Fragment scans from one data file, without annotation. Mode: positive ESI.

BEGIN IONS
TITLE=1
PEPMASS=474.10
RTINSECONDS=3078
452.103 999
474.100 110
END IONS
